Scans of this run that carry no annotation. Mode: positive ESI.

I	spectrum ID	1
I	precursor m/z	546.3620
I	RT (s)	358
mz,intensity
59.0475,0.06
89.0611,0.82
101.0575,0.07
101.0654,0.08
103.0757,0.59
103.0840,0.13
112.1113,0.09
114.0904,0.06
117.0913,0.07
129.0916,0.07
133.0866,0.65
147.1019,1.00
147.1104,0.29
148.1104,0.04
161.1171,0.18
191.1291,0.18
205.1446,0.18
223.1445,0.05
235.1542,0.07
249.1763,0.06
265.1186,0.05
266.2114,0.05
307.2185,0.05
341.2458,0.05
387.8121,0.05
495.3693,0.05
538.8866,0.07
546.3575,0.27
$$$$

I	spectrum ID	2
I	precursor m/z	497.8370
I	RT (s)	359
mz,intensity
112.1122,0.12
114.0916,1.00
132.1021,0.07
165.0906,0.18
167.0706,0.08
196.1698,0.16
210.1530,0.24
228.1626,0.20
265.2310,0.10
266.2118,0.13
268.2187,0.16
283.2381,0.10
296.2527,0.19
297.2519,0.13
314.2908,0.07
322.2502,0.08
324.7552,0.10
341.2507,0.12
352.7899,0.24
359.7742,0.07
378.3135,0.08
395.1860,0.28
395.3446,0.09
396.1939,0.10
396.3167,0.08
396.3306,0.10
397.3076,0.39
398.3084,0.13
$$$$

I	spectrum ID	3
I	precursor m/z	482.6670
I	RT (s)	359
mz,intensity
100.1131,0.20
112.1124,0.47
114.0919,1.00
155.1359,0.08
166.1202,0.12
182.1564,0.07
196.1700,0.13
209.1630,0.15
210.1489,0.22
212.1741,0.08
213.1976,0.13
220.1795,0.09
221.1446,0.08
227.1733,0.08
227.1945,0.08
228.1539,0.09
266.2143,0.27
268.2132,0.20
309.2580,0.08
322.2533,0.07
323.2336,0.14
325.2562,0.12
326.2774,0.10
341.2427,0.09
382.1948,0.08
435.3332,0.15
437.2476,0.11
440.3617,0.09
$$$$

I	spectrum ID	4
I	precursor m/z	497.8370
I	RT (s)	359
mz,intensity
100.1127,0.16
109.0680,0.11
114.0920,1.00
165.0923,0.28
166.1236,0.12
196.1713,0.17
209.1631,0.12
210.1520,0.25
228.1623,0.30
259.1326,0.12
266.2120,0.15
268.2115,0.22
268.2240,0.11
268.7215,0.12
284.2233,0.12
296.2436,0.27
296.2633,0.12
297.2529,0.29
315.1649,0.15
352.7855,0.12
353.2901,0.13
395.1841,0.40
395.3374,0.12
396.3271,0.21
397.3016,0.29
397.3220,0.21
398.3102,0.23
413.3515,0.15
$$$$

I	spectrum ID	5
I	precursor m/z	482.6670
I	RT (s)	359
mz,intensity
100.1109,0.20
112.1128,0.52
114.0929,1.00
115.0927,0.11
133.0861,0.09
147.0783,0.09
182.1552,0.13
196.1659,0.11
196.1750,0.14
209.1690,0.23
210.1483,0.39
213.2030,0.10
226.1896,0.10
227.1796,0.20
228.1635,0.09
266.2167,0.25
276.7268,0.12
322.2590,0.10
323.2326,0.09
326.2939,0.11
333.2668,0.15
341.2529,0.11
354.2463,0.10
435.3393,0.13
436.3258,0.10
437.2362,0.14
454.3520,0.13
465.2600,0.09
$$$$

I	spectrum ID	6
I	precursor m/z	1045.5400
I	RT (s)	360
mz,intensity
147.0682,0.04
205.1652,0.05
215.1814,0.05
309.1164,0.04
323.1019,0.05
339.0935,0.08
403.3357,0.04
421.3455,0.50
422.3509,0.15
439.3568,0.33
440.3579,0.08
467.3112,0.06
507.3506,0.17
508.3578,0.06
525.3580,1.00
526.3616,0.24
543.3687,0.83
544.3689,0.21
544.3931,0.07
562.3911,0.04
701.3919,0.09
719.4059,0.07
899.4662,0.13
899.4938,0.05
900.4584,0.06
900.4920,0.06
$$$$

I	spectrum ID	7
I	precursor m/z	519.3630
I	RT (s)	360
mz,intensity
112.1103,0.42
114.0925,1.00
120.0822,0.44
179.0383,0.32
207.0703,0.38
210.1511,0.32
502.2614,0.34
$$$$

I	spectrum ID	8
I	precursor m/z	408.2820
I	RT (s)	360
mz,intensity
112.1091,0.14
112.1171,0.22
114.0942,0.07
133.1022,0.10
135.0801,0.08
161.0954,0.06
233.1900,0.40
234.1844,0.07
243.1752,0.07
261.1860,0.77
262.1938,0.12
263.1970,0.04
269.2477,0.05
272.1944,0.08
272.2055,0.13
273.1818,0.06
273.1918,0.07
273.2048,0.06
290.2127,1.00
291.1967,0.08
291.2173,0.13
308.2250,0.30
309.2283,0.08
310.2013,0.09
326.2394,0.05
327.2293,0.04
390.3010,0.12
391.3016,0.07
$$$$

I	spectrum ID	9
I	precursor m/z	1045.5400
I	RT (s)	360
mz,intensity
147.0625,0.05
309.1213,0.05
323.0971,0.06
421.3432,0.33
421.3604,0.11
422.3539,0.13
439.3584,0.35
440.3623,0.09
467.3119,0.06
507.3509,0.13
525.3588,1.00
526.3630,0.25
543.3672,0.81
544.3707,0.23
615.4128,0.04
683.3793,0.05
701.3930,0.14
707.4323,0.04
719.3976,0.05
899.4662,0.15
1045.5251,0.11
$$$$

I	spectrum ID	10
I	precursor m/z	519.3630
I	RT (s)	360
mz,intensity
112.1131,1.00
114.0912,0.50
196.1704,0.28
210.1520,0.29
228.1584,0.28
266.2151,0.29
275.2151,0.24
324.7726,0.39
340.2631,0.27
$$$$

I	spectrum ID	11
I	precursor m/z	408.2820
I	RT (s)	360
mz,intensity
112.1129,0.61
119.0843,0.06
133.0995,0.06
135.0777,0.16
149.0977,0.06
161.0974,0.13
207.0665,0.06
233.1832,0.14
233.1926,0.28
234.1932,0.10
245.1919,0.10
251.0959,0.08
261.1861,0.72
262.1852,0.08
262.2200,0.08
263.2084,0.06
272.2016,0.20
273.1883,0.12
279.2046,0.08
290.2134,1.00
291.2081,0.10
308.2220,0.30
309.2293,0.13
310.2095,0.07
327.2345,0.06
367.1798,0.07
390.3049,0.20
391.3057,0.08
$$$$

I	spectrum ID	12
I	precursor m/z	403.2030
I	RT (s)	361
mz,intensity
207.0663,0.05
331.2096,1.00
332.2142,0.12
343.2103,0.08
$$$$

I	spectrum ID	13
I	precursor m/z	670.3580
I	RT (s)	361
mz,intensity
251.1034,1.00
472.2447,0.97
$$$$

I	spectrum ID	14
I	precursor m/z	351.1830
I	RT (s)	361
mz,intensity
105.0340,0.05
112.1125,1.00
114.0965,0.04
149.0223,0.06
231.1335,0.05
351.1805,0.10
$$$$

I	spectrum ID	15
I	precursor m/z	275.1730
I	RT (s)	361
mz,intensity
91.0544,0.08
105.0704,0.14
111.0533,0.40
111.0619,0.15
112.0613,0.06
117.0711,0.05
119.0873,0.06
193.1336,1.00
194.1387,0.10
247.0914,0.05
$$$$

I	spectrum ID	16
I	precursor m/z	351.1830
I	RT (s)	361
mz,intensity
83.0890,0.05
112.1124,1.00
114.0999,0.05
269.1297,0.05
293.1744,0.04
322.8618,0.11
334.1900,0.06
351.1826,0.07
$$$$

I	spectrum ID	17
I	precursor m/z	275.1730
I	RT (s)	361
mz,intensity
91.0526,0.07
105.0702,0.11
111.0551,0.58
111.0626,0.17
112.0600,0.11
119.0824,0.05
133.1023,0.05
145.1093,0.04
193.1327,1.00
193.1436,0.21
193.9167,0.04
194.1403,0.11
247.0924,0.05
$$$$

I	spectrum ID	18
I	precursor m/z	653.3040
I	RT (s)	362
mz,intensity
146.0596,0.51
194.1548,0.06
205.0987,0.04
222.1491,0.08
233.0922,1.00
234.0948,0.08
240.1595,0.07
269.1142,0.07
282.1120,0.07
295.0912,0.04
369.1448,0.09
396.1568,0.05
414.1655,0.67
415.1703,0.13
$$$$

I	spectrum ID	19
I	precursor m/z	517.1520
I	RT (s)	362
mz,intensity
112.1129,0.08
114.0900,0.05
235.1419,0.05
247.0794,0.04
277.0902,0.14
307.0966,0.15
307.1106,0.09
337.1128,0.35
338.1159,0.05
367.1215,0.52
368.1284,0.05
397.1314,0.69
398.1367,0.09
398.3122,0.04
427.1439,0.64
428.1526,0.05
457.1524,0.86
458.1575,0.08
487.1648,1.00
488.1705,0.15
$$$$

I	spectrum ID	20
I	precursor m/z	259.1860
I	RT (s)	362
mz,intensity
68.0493,0.06
95.0608,0.19
150.1291,0.14
177.1395,1.00
$$$$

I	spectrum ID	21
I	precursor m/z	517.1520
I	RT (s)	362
mz,intensity
112.1144,0.06
217.0717,0.06
235.1396,0.06
247.0858,0.05
277.0922,0.18
307.0917,0.06
307.1077,0.11
337.1097,0.29
367.1211,0.39
397.1300,0.46
398.1351,0.05
427.1417,0.77
428.1485,0.09
457.1533,0.88
458.1509,0.07
458.1688,0.07
487.1646,1.00
488.1722,0.10
$$$$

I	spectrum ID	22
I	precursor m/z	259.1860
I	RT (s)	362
mz,intensity
95.0610,0.22
150.1255,0.11
150.1368,0.04
177.1393,1.00
178.1389,0.07
$$$$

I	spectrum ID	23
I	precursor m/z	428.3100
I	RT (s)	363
mz,intensity
112.1117,0.05
142.1230,0.86
143.1261,0.05
242.2115,1.00
243.2149,0.11
314.2349,0.05
$$$$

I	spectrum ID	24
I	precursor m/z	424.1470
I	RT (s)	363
mz,intensity
83.0886,0.05
96.0825,0.04
100.1153,0.05
112.1133,1.00
113.1173,0.08
114.0918,0.16
114.0971,0.07
196.1681,0.09
209.1666,0.08
210.1505,0.05
213.1979,0.07
220.1891,0.08
226.1932,0.04
248.2203,0.08
304.7617,0.12
305.2593,0.04
343.1730,0.05
372.2505,0.06
378.3149,0.05
$$$$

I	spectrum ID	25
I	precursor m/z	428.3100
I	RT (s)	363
mz,intensity
112.1138,0.06
142.1232,0.86
143.1274,0.08
242.2119,1.00
243.2149,0.12
314.2341,0.05
$$$$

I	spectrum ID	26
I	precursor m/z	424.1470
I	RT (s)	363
mz,intensity
100.1131,0.16
112.1127,1.00
113.1163,0.08
114.0905,0.16
135.1190,0.05
196.1721,0.07
208.0784,0.05
209.1635,0.05
210.1447,0.05
217.1574,0.06
220.1887,0.08
248.2153,0.08
248.7244,0.05
265.2310,0.05
295.2377,0.06
304.7717,0.07
305.1586,0.07
333.2711,0.06
342.1771,0.06
342.2121,0.05
343.1704,0.05
343.2151,0.06
344.2553,0.06
361.2947,0.06
361.3119,0.08
372.2450,0.05
372.2592,0.06
378.3096,0.04
$$$$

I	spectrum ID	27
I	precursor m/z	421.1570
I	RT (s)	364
mz,intensity
112.1124,0.15
149.0228,0.22
157.0833,0.67
170.1172,0.06
207.0631,0.15
207.0749,0.06
305.0993,1.00
306.1054,0.15
$$$$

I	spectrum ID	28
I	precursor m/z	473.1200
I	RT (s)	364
mz,intensity
149.0235,0.82
193.0492,1.00
194.0525,0.07
237.0756,0.26
281.1013,0.05
$$$$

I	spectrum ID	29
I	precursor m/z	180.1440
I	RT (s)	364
mz,intensity
77.0391,0.48
79.0573,0.51
80.0486,0.22
80.0595,0.27
81.0687,0.35
82.0650,0.29
83.0732,0.18
91.0546,0.42
93.0748,0.27
94.0620,0.20
95.0829,0.47
96.0839,0.32
98.0982,0.17
98.9661,0.42
105.0701,0.20
107.0851,0.36
108.0800,0.21
121.1068,0.62
122.0962,0.36
124.1110,0.23
127.0541,0.23
140.0471,0.19
151.0495,0.18
151.0646,0.19
152.0615,1.00
153.0676,0.34
165.0700,0.65
166.0745,0.19
$$$$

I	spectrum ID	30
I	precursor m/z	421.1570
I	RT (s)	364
mz,intensity
112.1131,0.23
149.0258,0.26
157.0836,0.54
207.0642,0.19
207.0764,0.05
265.1027,0.04
305.1005,1.00
306.1082,0.04
339.1737,0.04
$$$$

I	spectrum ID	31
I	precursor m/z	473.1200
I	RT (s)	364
mz,intensity
89.0601,0.05
149.0236,0.85
193.0499,1.00
194.0533,0.06
237.0764,0.27
$$$$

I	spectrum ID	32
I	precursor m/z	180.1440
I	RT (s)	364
mz,intensity
70.0671,0.19
77.0403,0.26
79.0538,0.50
81.0737,0.19
91.0543,0.28
95.0892,0.55
96.0820,0.35
98.9579,0.26
98.9647,0.40
105.0725,0.64
107.0852,0.30
110.0990,0.35
111.1106,0.30
112.1161,0.33
122.0957,0.40
127.0669,0.33
128.0548,0.41
134.0642,0.34
136.1096,0.22
139.0599,0.30
140.0515,0.62
141.0721,0.21
151.0326,0.19
152.0601,0.89
152.0683,1.00
153.0704,0.67
165.0714,0.93
178.0635,0.24
$$$$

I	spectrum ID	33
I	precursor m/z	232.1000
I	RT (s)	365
mz,intensity
69.0431,0.42
107.0354,0.49
112.9989,0.57
131.0838,1.00
134.1014,0.66
142.0738,0.43
144.0555,0.53
146.0988,0.43
150.1293,0.48
158.0633,0.68
159.0798,0.42
159.1020,0.75
160.0821,0.48
160.1078,0.50
160.1227,0.66
161.1170,0.47
162.0947,0.53
170.0976,0.41
172.0894,0.48
173.1343,0.61
174.1245,0.60
175.0020,0.43
176.1526,0.67
188.1444,0.47
189.0693,0.48
217.0959,0.98
217.1776,0.42
232.0977,0.85
$$$$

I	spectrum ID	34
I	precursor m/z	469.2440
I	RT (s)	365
mz,intensity
100.1126,0.20
130.0492,0.06
183.1496,0.06
212.1286,0.46
229.1550,1.00
230.1589,0.06
241.1244,0.12
$$$$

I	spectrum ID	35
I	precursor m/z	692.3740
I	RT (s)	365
mz,intensity
692.2888,0.01
692.3856,1.00
692.4657,0.01
$$$$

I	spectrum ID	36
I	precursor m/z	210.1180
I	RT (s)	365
mz,intensity
55.0533,0.09
57.0704,0.09
83.0867,0.23
85.0658,1.00
128.0717,0.56
155.0845,0.04
169.1043,0.04
182.0969,0.05
195.1035,0.17
196.1117,0.06
$$$$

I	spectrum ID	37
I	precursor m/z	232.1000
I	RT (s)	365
mz,intensity
91.0521,0.51
91.0584,0.48
106.0712,0.38
109.0657,0.43
115.0640,0.52
116.0693,0.36
121.0893,0.39
123.0840,0.53
131.0573,0.41
131.0849,0.76
138.0650,0.39
140.0485,0.39
145.0991,0.56
150.0369,0.38
150.1309,0.42
151.0503,0.55
151.1312,0.43
154.1297,0.41
158.1028,0.49
159.1117,0.65
160.1220,0.93
161.1225,0.53
173.0756,0.56
174.1274,0.46
186.1232,0.43
188.1395,0.35
189.1510,0.43
216.0898,1.00
$$$$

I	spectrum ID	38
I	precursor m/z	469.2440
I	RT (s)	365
mz,intensity
100.1141,0.27
112.1123,0.05
183.1482,0.05
212.1286,0.39
229.1558,1.00
230.1588,0.05
241.1200,0.07
469.2493,0.30
$$$$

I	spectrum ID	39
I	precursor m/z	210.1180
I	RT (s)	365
mz,intensity
55.0550,0.11
57.0672,0.09
83.0854,0.23
85.0654,1.00
99.0434,0.04
100.0795,0.07
128.0709,0.62
153.0677,0.04
153.0753,0.06
153.0809,0.04
154.0835,0.08
165.0676,0.04
180.0781,0.08
194.0988,0.05
195.0970,0.05
195.1075,0.06
$$$$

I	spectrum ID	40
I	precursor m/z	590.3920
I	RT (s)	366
mz,intensity
59.0497,0.07
89.0560,0.16
89.0622,0.49
101.0593,0.09
103.0769,0.44
112.1134,0.06
117.0898,0.04
131.0764,0.06
133.0871,0.64
134.0872,0.07
134.0950,0.05
135.0831,0.04
145.0872,0.08
147.1024,1.00
148.1111,0.05
161.1192,0.07
177.1137,0.23
189.1126,0.06
191.1268,0.27
205.1413,0.10
205.1507,0.08
229.1707,0.04
235.1556,0.06
241.1660,0.05
249.1685,0.08
488.6814,0.04
573.3818,0.04
590.3890,0.16
$$$$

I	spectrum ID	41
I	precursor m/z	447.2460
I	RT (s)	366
mz,intensity
112.1130,0.12
114.0932,0.23
155.1337,0.05
170.1535,0.07
182.1521,0.06
184.1709,0.14
196.1703,0.07
198.1494,0.09
209.1659,0.12
210.1511,0.31
213.1968,0.05
215.0933,0.04
227.1755,0.05
228.1636,0.09
273.1257,0.05
276.7259,0.05
287.1517,0.06
314.2885,0.07
323.2337,0.04
326.2852,0.07
357.2269,0.13
375.2379,1.00
376.2384,0.11
389.2063,0.06
389.2216,0.07
390.2211,0.05
439.3718,0.04
$$$$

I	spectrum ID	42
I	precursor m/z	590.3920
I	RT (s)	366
mz,intensity
89.0601,0.98
89.0670,0.21
101.0604,0.06
103.0764,0.64
112.1108,0.07
112.1165,0.09
114.1016,0.05
133.0860,0.92
134.0898,0.07
145.0837,0.07
146.0625,0.09
147.1018,1.00
161.1171,0.13
177.1132,0.22
191.1274,0.47
203.1294,0.07
205.1413,0.13
205.1502,0.07
210.1489,0.06
219.1656,0.06
235.1536,0.11
249.1779,0.08
293.2023,0.06
307.2141,0.06
501.7087,0.07
516.3860,0.05
572.3540,0.05
573.2782,0.12
$$$$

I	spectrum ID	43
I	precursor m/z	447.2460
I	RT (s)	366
mz,intensity
100.1138,0.10
112.1127,0.17
114.0918,0.11
114.0974,0.08
170.1558,0.06
182.1558,0.09
184.1654,0.06
184.1727,0.17
198.1529,0.08
209.1600,0.05
209.1697,0.06
210.1508,0.31
210.1692,0.05
213.1925,0.04
247.1131,0.05
251.0886,0.07
268.2117,0.05
273.1344,0.07
287.1449,0.04
297.2577,0.05
319.2080,0.05
331.1770,0.04
345.1884,0.09
375.2358,1.00
376.2395,0.19
389.2199,0.07
429.3109,0.05
430.2602,0.05
$$$$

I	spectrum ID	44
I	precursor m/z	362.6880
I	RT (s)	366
mz,intensity
72.0810,0.21
84.0821,0.12
91.0552,0.09
114.0926,0.04
118.0657,0.33
119.0521,0.05
129.1037,0.04
130.0865,0.12
135.0666,0.06
135.0746,0.06
136.0767,0.09
146.0607,1.00
147.0664,0.07
147.1142,0.09
149.0234,0.43
165.0558,0.08
173.0909,0.05
207.0673,0.10
224.2062,0.04
$$$$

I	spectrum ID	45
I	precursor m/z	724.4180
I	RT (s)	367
mz,intensity
146.0598,0.05
147.1144,0.02
224.2013,0.02
252.1961,0.03
274.1555,0.02
292.1671,0.06
473.2417,0.09
474.2441,0.02
543.3547,0.37
544.3591,0.11
724.4281,1.00
$$$$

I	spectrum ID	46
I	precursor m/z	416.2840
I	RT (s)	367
mz,intensity
100.1094,0.15
112.1125,0.46
114.0926,0.44
145.1028,0.16
149.0276,0.20
159.1213,0.27
173.1322,0.14
175.1481,0.13
201.1629,0.64
211.1522,0.12
229.1661,0.20
238.2014,0.21
253.1885,0.14
271.2048,0.18
316.2286,0.23
331.1711,0.74
334.1937,0.13
334.2379,1.00
335.2293,0.14
335.2440,0.21
398.3017,0.18
$$$$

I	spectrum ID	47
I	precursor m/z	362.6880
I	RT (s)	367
mz,intensity
72.0803,0.16
84.0829,0.14
91.0544,0.07
112.1123,0.06
118.0656,0.36
129.1003,0.05
130.0851,0.13
135.0682,0.05
136.0779,0.10
146.0609,1.00
147.0616,0.08
147.1131,0.10
149.0242,0.48
165.0564,0.05
173.0889,0.07
207.0686,0.09
245.1284,0.04
292.1695,0.04
$$$$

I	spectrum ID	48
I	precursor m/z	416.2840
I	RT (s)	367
mz,intensity
100.1120,0.12
112.1128,0.25
114.0912,0.21
119.0835,0.10
135.0805,0.13
135.0889,0.13
159.1161,0.12
173.1338,0.21
175.1441,0.12
177.1047,0.12
201.1657,0.57
229.1559,0.19
247.1766,0.10
252.1382,0.10
271.2122,0.13
273.1894,0.15
299.1848,0.13
299.2039,0.17
316.2346,0.14
317.2182,0.16
317.2303,0.21
331.1747,0.95
333.2295,0.10
334.2371,1.00
334.2581,0.12
335.2388,0.25
341.2084,0.11
398.3025,0.19
$$$$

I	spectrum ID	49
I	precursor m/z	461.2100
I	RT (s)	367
mz,intensity
112.1155,0.07
114.0941,0.07
259.1241,0.05
303.1478,0.05
303.1761,0.05
317.1554,0.05
361.1836,1.00
362.1869,0.11
375.1980,0.18
375.2118,0.06
376.2071,0.04
$$$$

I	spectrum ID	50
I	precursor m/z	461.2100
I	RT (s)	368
mz,intensity
112.1117,0.05
259.1177,0.04
303.1838,0.04
317.1575,0.04
361.1841,1.00
362.1894,0.15
375.2014,0.23
$$$$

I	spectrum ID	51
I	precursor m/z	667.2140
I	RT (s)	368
mz,intensity
114.0930,0.53
658.4610,0.37
658.4904,0.84
658.9773,1.00
659.4794,0.52
$$$$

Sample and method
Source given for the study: cover crops
Preparation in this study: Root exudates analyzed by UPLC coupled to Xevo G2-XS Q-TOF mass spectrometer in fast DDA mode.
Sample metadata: material: root exudate
Study: CoverCrop RootExudates LCMS/MS DDA
